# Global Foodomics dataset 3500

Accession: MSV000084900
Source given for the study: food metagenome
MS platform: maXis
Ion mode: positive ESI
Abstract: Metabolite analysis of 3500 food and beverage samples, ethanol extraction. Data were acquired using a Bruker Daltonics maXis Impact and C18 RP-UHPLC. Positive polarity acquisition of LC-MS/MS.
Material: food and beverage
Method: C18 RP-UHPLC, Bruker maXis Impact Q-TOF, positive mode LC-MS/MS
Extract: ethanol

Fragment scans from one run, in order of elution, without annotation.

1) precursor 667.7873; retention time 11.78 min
TALL (> 50 %) | 667.7875
SHORT (≤ 10 %) | 115.9622 / 157.1230 / 186.1246 / 322.2006 / 380.7614 / 409.2691 / 438.2940 / 447.2897 / 467.3071 / 475.2861 / 563.3787 / 621.4142 / 651.4368

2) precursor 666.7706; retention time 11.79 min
TALL (> 50 %) | 666.7720
MEDIUM (10–50 %) | 651.4309
SHORT (≤ 10 %) | 117.0903 / 371.2391 / 447.2974 / 467.3056 / 496.3173 / 505.3270 / 563.3755 / 603.4036 / 651.7636

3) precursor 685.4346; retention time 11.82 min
TALL (> 50 %) | 685.4352
SHORT (≤ 10 %) | 683.4265

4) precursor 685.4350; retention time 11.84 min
TALL (> 50 %) | 685.4354
SHORT (≤ 10 %) | 685.2809

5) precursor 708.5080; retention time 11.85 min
TALL (> 50 %) | 495.2692 / 551.3268 / 607.3901 / 663.4539
MEDIUM (10–50 %) | 439.2061 / 496.2714 / 552.3275 / 608.3955 / 664.4563
SHORT (≤ 10 %) | 440.2101 / 609.3942 / 665.4588 / 705.4758 / 706.4599

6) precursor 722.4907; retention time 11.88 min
TALL (> 50 %) | 685.4373
MEDIUM (10–50 %) | 148.9962 / 686.4402
SHORT (≤ 10 %) | 120.9652 / 495.2657 / 496.2596 / 551.3329 / 552.3359 / 573.4874 / 595.4700 / 597.4785 / 600.4998 / 603.5399 / 607.3932 / 608.3797 / 663.4534 / 664.4580 / 667.4384 / 685.3113 / 719.4583 / 722.4829

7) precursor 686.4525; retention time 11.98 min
TALL (> 50 %) | 686.4472
SHORT (≤ 10 %) | 394.2431 / 438.2811 / 510.8304 / 559.5132 / 670.7769 / 671.1086 / 671.4605 / 683.4432

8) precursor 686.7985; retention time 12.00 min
TALL (> 50 %) | 686.7950
SHORT (≤ 10 %) | 409.7647 / 467.3076 / 475.2905 / 559.5196 / 670.7947 / 671.1168 / 671.4566

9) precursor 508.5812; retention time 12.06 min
TALL (> 50 %) | 508.5824
SHORT (≤ 10 %) | 506.5655

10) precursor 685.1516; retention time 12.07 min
TALL (> 50 %) | 409.2687 / 438.2937 / 447.3007 / 671.1198

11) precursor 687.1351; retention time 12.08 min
TALL (> 50 %) | 687.1335
MEDIUM (10–50 %) | 685.4373
SHORT (≤ 10 %) | 467.3049 / 563.3718 / 679.4716

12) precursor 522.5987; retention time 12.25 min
TALL (> 50 %) | 522.5973
MEDIUM (10–50 %) | 520.5818
SHORT (≤ 10 %) | 382.3292

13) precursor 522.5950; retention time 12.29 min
TALL (> 50 %) | 522.5952
MEDIUM (10–50 %) | 520.5800
SHORT (≤ 10 %) | 270.3119 / 519.2515

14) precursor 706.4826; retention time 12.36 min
TALL (> 50 %) | 706.4804
SHORT (≤ 10 %) | 467.3033 / 554.3762

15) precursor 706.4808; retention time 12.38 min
TALL (> 50 %) | 706.4827
SHORT (≤ 10 %) | 409.2721 / 467.3086 / 686.0295

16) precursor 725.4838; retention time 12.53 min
TALL (> 50 %) | 725.4854
MEDIUM (10–50 %) | 685.4356 / 686.4355 / 709.8049 / 722.4811 / 723.4913
SHORT (≤ 10 %) | 95.0872 / 148.9957 / 596.4732 / 597.4799 / 706.1396 / 709.4755

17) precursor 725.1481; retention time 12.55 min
TALL (> 50 %) | 725.1474
MEDIUM (10–50 %) | 685.4374 / 722.4787
SHORT (≤ 10 %) | 148.9993 / 597.4962 / 686.4398 / 706.1540 / 707.1473 / 709.8102 / 721.4771

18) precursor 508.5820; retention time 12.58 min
TALL (> 50 %) | 508.5818
SHORT (≤ 10 %) | 506.5631

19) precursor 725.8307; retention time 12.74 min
TALL (> 50 %) | 725.8304
SHORT (≤ 10 %) | 467.3079 / 496.3288 / 685.4267 / 686.4274 / 722.4812 / 723.4825 / 723.6083

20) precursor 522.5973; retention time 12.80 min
TALL (> 50 %) | 522.5975
MEDIUM (10–50 %) | 520.5790

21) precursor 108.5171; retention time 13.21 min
TALL (> 50 %) | 57.9385 / 106.0139
MEDIUM (10–50 %) | 88.0044 / 97.0082 / 99.9475

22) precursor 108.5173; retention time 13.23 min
TALL (> 50 %) | 57.9385 / 88.0043 / 97.0065 / 99.9485 / 101.9516 / 106.0126
MEDIUM (10–50 %) | 90.9509 / 96.0093 / 102.9566
